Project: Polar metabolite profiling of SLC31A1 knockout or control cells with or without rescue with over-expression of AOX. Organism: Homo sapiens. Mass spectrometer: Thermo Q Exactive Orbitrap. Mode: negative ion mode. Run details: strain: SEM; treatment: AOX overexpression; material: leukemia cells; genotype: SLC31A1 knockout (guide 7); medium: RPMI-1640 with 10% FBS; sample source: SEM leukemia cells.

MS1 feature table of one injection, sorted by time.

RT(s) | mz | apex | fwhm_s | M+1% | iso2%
719 | 171.067 | 1.1e5 | 187 | - | -
719 | 458.903 | 1.1e5 | 15 | - | -
719 | 112.012 | 9.8e4 | 54 | - | -
719 | 87.045 | 9.2e4 | 6 | - | -
719 | 236.998 | 9.0e4 | 5 | - | -
719 | 344.979 | 8.6e4 | 12 | - | -
719 | 503.981 | 8.6e4 | 12 | - | -
719 | 507.101 | 8.4e4 | 54 | - | -
719 | 627.109 | 7.9e4 | 12 | - | -
719 | 123.057 | 7.7e4 | 66 | - | -
719 | 463.074 | 7.6e4 | 12 | - | -
721 | 453.090 | 7.9e5 | 46 | 15 | -
721 | 99.009 | 7.3e5 | 15 | - | -
721 | 227.202 | 1.5e5 | 5 | - | -
721 | 185.009 | 1.5e5 | 32 | - | -
721 | 583.117 | 1.4e5 | 19 | - | -
721 | 119.035 | 1.2e5 | 63 | - | -
721 | 121.041 | 9.5e4 | 347 | - | -
721 | 138.002 | 9.2e4 | 35 | - | -
721 | 242.176 | 7.4e4 | 5 | - | -
721 | 151.040 | 6.8e4 | 6 | - | -
722 | 604.072 | 1.1e5 | 13 | 14 | -
722 | 495.080 | 9.9e4 | 10 | - | -
722 | 185.082 | 9.7e4 | 189 | - | -
722 | 140.035 | 7.7e4 | 111 | - | -
722 | 223.029 | 6.9e4 | 12 | - | -
725 | 469.084 | 2.6e5 | 21 | - | -
726 | 197.977 | 4.2e5 | 9 | - | -
726 | 153.991 | 2.7e5 | 11 | - | -
726 | 318.047 | 2.3e5 | 41 | 19 | -
726 | 287.041 | 2.0e5 | 17 | - | -
726 | 71.014 | 1.7e5 | 15 | - | -
726 | 357.047 | 1.4e5 | 21 | 26 | -
726 | 491.105 | 1.0e5 | 40 | - | -
726 | 171.030 | 9.5e4 | 26 | - | -
726 | 274.057 | 9.0e4 | 17 | - | -
726 | 187.025 | 8.5e4 | 9 | - | -
726 | 129.092 | 8.4e4 | 345 | - | -
726 | 123.994 | 8.2e4 | 9 | - | -
726 | 230.987 | 8.0e4 | 3 | - | -
726 | 460.901 | 7.7e4 | 21 | - | -
726 | 382.063 | 7.4e4 | 9 | - | -
726 | 559.098 | 6.8e4 | 18 | - | -
727 | 380.053 | 7.1e5 | 15 | - | -
727 | 493.065 | 9.3e4 | 9 | - | -
727 | 263.041 | 2.4e5 | 14 | 11 | -
727 | 481.978 | 1.4e5 | 17 | - | -
727 | 449.094 | 1.2e5 | 18 | - | -
727 | 363.058 | 9.8e4 | 59 | - | -
727 | 413.095 | 6.7e4 | 11 | - | -
729 | 193.036 | 9.0e4 | 38 | - | -
730 | 289.057 | 7.0e4 | 17 | - | -
730 | 173.009 | 1.4e6 | 18 | 9 | -
730 | 461.058 | 9.3e5 | 16 | 22 | -
730 | 128.035 | 9.1e5 | 17 | - | -
730 | 154.015 | 6.0e5 | 91 | - | -
730 | 212.003 | 4.9e5 | 88 | - | -
730 | 338.045 | 3.0e5 | 12 | 23 | -
730 | 369.000 | 1.0e5 | 15 | - | -
730 | 497.079 | 8.8e4 | 76 | 18 | -
730 | 112.004 | 7.8e4 | 11 | - | -
730 | 420.048 | 7.8e4 | 11 | - | -
730 | 315.036 | 6.9e4 | 26 | - | -
730 | 144.030 | 6.9e4 | 49 | - | -
731 | 385.063 | 7.9e4 | 31 | - | -
731 | 249.062 | 7.3e4 | 14 | - | -
732 | 259.046 | 5.4e5 | 26 | - | -
732 | 257.031 | 4.6e5 | 15 | - | -
732 | 153.991 | 2.1e5 | 14 | - | -
732 | 237.026 | 2.0e5 | 13 | - | -
732 | 197.996 | 1.9e5 | 14 | - | -
732 | 247.046 | 1.5e5 | 14 | - | -
732 | 219.051 | 1.3e5 | 25 | - | -
733 | 267.072 | 2.4e5 | 14 | - | -
735 | 339.058 | 9.2e5 | 17 | 14 | -
735 | 363.038 | 9.2e5 | 17 | 12 | -
735 | 307.031 | 5.8e5 | 11 | 11 | -
735 | 421.044 | 3.7e5 | 9 | 11 | -
735 | 291.036 | 2.9e5 | 58 | 14 | -
735 | 362.042 | 2.2e5 | 20 | - | -
735 | 157.014 | 9.8e4 | 20 | - | -
735 | 288.036 | 9.0e4 | 8 | - | -
735 | 487.073 | 8.4e4 | 12 | - | -
735 | 251.041 | 7.3e4 | 18 | - | -
736 | 535.094 | 6.8e4 | 70 | - | -
738 | 197.996 | 1.3e5 | 18 | - | -
738 | 185.987 | 1.0e5 | 83 | - | -
738 | 241.036 | 7.4e4 | 50 | - | -
739 | 599.112 | 1.1e5 | 37 | - | -
739 | 198.005 | 8.4e5 | 82 | - | -
739 | 135.057 | 1.4e5 | 344 | - | -
739 | 345.047 | 7.4e4 | 33 | - | -
741 | 378.050 | 2.5e5 | 29 | - | -
741 | 449.058 | 2.2e5 | 51 | - | -
741 | 141.020 | 2.1e5 | 51 | - | -
741 | 403.053 | 1.5e5 | 23 | - | -
741 | 533.079 | 1.4e5 | 43 | 34 | -
741 | 154.004 | 1.3e5 | 5 | - | -
741 | 153.991 | 1.1e5 | 9 | - | -
741 | 389.074 | 7.7e4 | 25 | - | -
